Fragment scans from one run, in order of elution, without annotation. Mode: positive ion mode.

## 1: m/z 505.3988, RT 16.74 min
{"mz_array": [225.009,236.135,265.232,289.183,297.130,362.364,393.361,407.198,416.981,429.368,431.212,447.404,475.489,486.719,487.511,488.336,496.817,497.557],
 "intensity_array": [8,14,7,6,7,13,7,7,6,10,14,15,6,28,91,37,100,22]}

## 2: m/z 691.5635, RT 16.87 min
{"mz_array": [184.073,185.077,186.077],
 "intensity_array": [100,26,11]}

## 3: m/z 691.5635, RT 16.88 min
{"mz_array": [184.059,184.970,672.524,673.502],
 "intensity_array": [100,21,12,4]}

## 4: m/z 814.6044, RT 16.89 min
{"mz_array": [146.982,184.073,513.238,609.487,631.469,755.460],
 "intensity_array": [39,35,4,20,100,13]}

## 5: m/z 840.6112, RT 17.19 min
{"mz_array": [184.021,524.289,627.656,655.545,657.505,781.418,782.514,802.633,804.575,822.648],
 "intensity_array": [35,11,9,5,26,89,100,10,9,4]}

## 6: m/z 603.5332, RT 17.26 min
{"mz_array": [135.123,137.086,147.079,149.101,161.087,163.105,175.116,177.102,189.091,245.168,249.187,263.223,267.230,319.214,341.359,529.479,547.464,603.528],
 "intensity_array": [10,11,11,14,13,18,17,11,9,24,15,97,49,100,9,33,14,56]}

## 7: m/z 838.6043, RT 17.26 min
{"mz_array": [653.596,778.583,779.524,780.602,820.747],
 "intensity_array": [12,17,6,100,4]}

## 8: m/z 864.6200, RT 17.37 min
{"mz_array": [502.372,584.420,604.600,779.606,804.596,805.570,806.640,812.684,832.643],
 "intensity_array": [30,10,6,23,100,6,82,4,4]}

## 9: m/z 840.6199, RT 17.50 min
{"mz_array": [125.000,146.982,184.073,227.199,502.331,635.499,657.485],
 "intensity_array": [4,12,100,3,6,6,24]}

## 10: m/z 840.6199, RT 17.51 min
{"mz_array": [184.014,502.221,655.693,657.456,762.929,780.630,781.534,782.547,804.663,805.539,808.638,822.665],
 "intensity_array": [10,10,7,23,4,17,100,42,12,4,14,5]}

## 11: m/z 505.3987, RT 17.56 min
{"mz_array": [266.318,267.160,270.281,303.289,319.679,331.142,365.438,423.850,424.677,445.175,446.243,447.338,449.361,486.592,487.461,488.361,496.291,496.999],
 "intensity_array": [21,7,9,6,9,5,9,7,6,22,5,8,8,17,54,7,7,100]}

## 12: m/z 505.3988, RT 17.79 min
{"mz_array": [253.192,269.249,281.132,329.308,341.416,347.322,407.732,429.372,445.335,446.503,447.310,449.425,459.341,469.175,486.714,487.471,488.340,497.075],
 "intensity_array": [4,6,5,12,6,9,7,6,16,8,6,5,9,21,12,56,15,100]}

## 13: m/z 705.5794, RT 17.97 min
{"mz_array": [184.065,185.030,686.510,687.535],
 "intensity_array": [100,19,14,3]}

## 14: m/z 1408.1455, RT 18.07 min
{"mz_array": [686.601,703.777,704.622,705.539,718.627,886.699,887.648,888.614],
 "intensity_array": [3,100,87,16,4,51,69,16]}

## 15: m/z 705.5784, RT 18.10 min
{"mz_array": [184.051,184.992,686.526],
 "intensity_array": [100,20,15]}

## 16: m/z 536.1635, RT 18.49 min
{"mz_array": [147.066,149.045,221.084,223.064,281.051,299.062,326.966,341.018,344.977,359.029,415.037],
 "intensity_array": [22,31,12,9,100,40,14,16,10,6,43]}

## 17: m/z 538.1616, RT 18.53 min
{"mz_array": [147.066,149.045,149.062,151.041,221.084,223.065,281.051,282.051,283.048,299.061,300.062,301.059,328.963,343.015,346.974,361.026,416.036,417.035],
 "intensity_array": [38,56,11,15,15,12,89,45,100,33,19,40,20,23,12,10,14,72]}

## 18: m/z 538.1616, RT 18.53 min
{"mz_array": [281.021,282.022,283.022,504.009,505.051,520.087,521.073],
 "intensity_array": [11,6,13,6,49,12,100]}

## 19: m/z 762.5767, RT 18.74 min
{"mz_array": [184.085,185.057,186.058,187.077],
 "intensity_array": [100,42,34,5]}

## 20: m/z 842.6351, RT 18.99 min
{"mz_array": [146.982,184.073,637.520,659.500,783.494],
 "intensity_array": [38,63,16,100,14]}

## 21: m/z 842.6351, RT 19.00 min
{"mz_array": [659.559,783.470,784.547],
 "intensity_array": [14,100,65]}

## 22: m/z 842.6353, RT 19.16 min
{"mz_array": [141.020,146.982,184.073,223.279,228.740,248.145,287.245,551.735,571.285,637.513,659.500,709.171,764.903,781.893,783.489,819.328,830.237,835.230],
 "intensity_array": [5,26,100,5,5,4,4,6,5,11,66,6,5,4,7,4,4,5]}

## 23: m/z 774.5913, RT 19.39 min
{"mz_array": [184.023,185.040,186.029,650.521],
 "intensity_array": [100,28,11,5]}

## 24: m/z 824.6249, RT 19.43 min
{"mz_array": [184.038,185.093,198.196,544.421,546.575,570.358,641.532,764.610,765.552,766.659,792.722],
 "intensity_array": [67,4,4,10,4,3,7,11,100,54,3]}

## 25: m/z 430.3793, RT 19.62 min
{"mz_array": [164.083,165.091,205.122,387.326,430.380],
 "intensity_array": [17,27,6,1,100]}

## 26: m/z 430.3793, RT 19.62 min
{"mz_array": [136.104,163.122,164.092,165.065,166.104,177.098,205.114,219.127,387.334,401.341,402.363,411.357,412.349],
 "intensity_array": [6,7,64,100,11,4,70,6,20,8,5,8,6]}

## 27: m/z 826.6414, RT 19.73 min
{"mz_array": [184.029,256.262,462.323,464.195,643.564,650.584,767.487,768.593,790.601,798.498,808.613],
 "intensity_array": [63,4,4,7,7,3,100,60,5,3,6]}

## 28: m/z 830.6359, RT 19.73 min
{"mz_array": [102.892,130.903,146.982,184.073,184.973,185.076,208.228,239.845,329.980,370.653,413.399,445.266,571.664,647.438,647.567,658.576,726.777,771.562],
 "intensity_array": [4,4,18,100,4,7,4,4,4,5,4,9,4,70,35,4,4,9]}

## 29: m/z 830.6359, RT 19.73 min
{"mz_array": [184.030,504.381,647.459,770.696,771.546,772.624],
 "intensity_array": [4,8,42,9,100,54]}

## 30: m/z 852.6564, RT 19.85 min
{"mz_array": [184.089,361.370,394.329,490.410,492.436,639.638,669.591,674.426,711.649,756.550,792.503,793.529,794.607,816.446,817.627,820.734,834.817,835.633],
 "intensity_array": [21,6,4,9,5,4,7,4,11,6,22,42,100,8,5,7,6,6]}

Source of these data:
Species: Homo sapiens
Preparation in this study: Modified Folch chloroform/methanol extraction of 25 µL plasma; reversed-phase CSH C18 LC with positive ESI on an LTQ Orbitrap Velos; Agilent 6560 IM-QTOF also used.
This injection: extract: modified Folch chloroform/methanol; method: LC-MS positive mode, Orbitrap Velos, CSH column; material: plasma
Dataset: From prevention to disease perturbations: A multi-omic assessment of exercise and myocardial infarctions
